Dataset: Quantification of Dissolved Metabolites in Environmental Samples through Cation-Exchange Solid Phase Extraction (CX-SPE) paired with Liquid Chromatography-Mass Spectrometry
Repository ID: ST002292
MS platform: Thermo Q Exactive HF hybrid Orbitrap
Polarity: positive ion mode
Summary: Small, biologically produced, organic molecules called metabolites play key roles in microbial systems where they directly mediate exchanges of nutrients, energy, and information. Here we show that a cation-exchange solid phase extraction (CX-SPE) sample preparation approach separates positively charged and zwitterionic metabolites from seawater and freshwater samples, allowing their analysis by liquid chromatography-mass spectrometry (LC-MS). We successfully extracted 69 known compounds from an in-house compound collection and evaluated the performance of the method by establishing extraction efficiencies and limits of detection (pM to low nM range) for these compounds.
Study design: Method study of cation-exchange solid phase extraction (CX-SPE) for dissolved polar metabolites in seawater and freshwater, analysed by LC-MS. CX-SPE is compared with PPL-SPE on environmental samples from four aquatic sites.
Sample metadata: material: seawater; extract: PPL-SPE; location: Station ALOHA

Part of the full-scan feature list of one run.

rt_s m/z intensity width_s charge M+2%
96 271.202 5.3e4 9 - -
96 177.128 5.1e4 12 - -
96 135.117 5.1e4 9 - -
96 286.201 4.6e4 18 - -
96 247.154 4.1e4 9 - -
96 439.245 3.0e4 9 - -
97 101.060 1.1e5 13 - -
97 192.138 9.6e4 16 - -
97 121.101 8.9e4 29 - -
97 172.170 7.5e4 12 - -
97 257.186 7.0e4 8 - -
97 430.265 6.6e4 13 - -
97 246.170 5.9e4 18 - -
97 218.139 5.0e4 7 - -
97 201.112 4.7e4 8 - -
97 394.222 4.4e4 8 - -
97 191.164 3.8e4 8 - -
97 153.127 3.4e4 6 - -
97 444.244 3.3e4 4 - -
98 181.122 2.0e5 10 - -
98 167.107 1.6e5 12 - -
98 326.254 1.4e5 11 - -
98 225.148 8.9e4 16 - -
98 185.118 8.8e4 10 - -
98 614.306 7.7e4 10 - -
98 163.112 6.1e4 20 - -
98 229.144 5.2e4 12 - -
98 145.101 4.7e4 7 - -
98 236.128 4.0e4 6 - -
99 342.212 1.9e5 10 - -
99 524.284 1.5e5 14 - -
99 386.239 1.1e5 12 - -
99 202.144 9.5e4 9 - -
99 274.084 8.0e4 9 - -
99 149.096 7.4e4 25 - -
99 409.233 6.1e4 24 - -
99 155.070 5.9e4 11 - -
99 177.091 5.8e4 11 - -
99 274.201 5.7e4 12 - -
99 244.155 5.5e4 12 - -
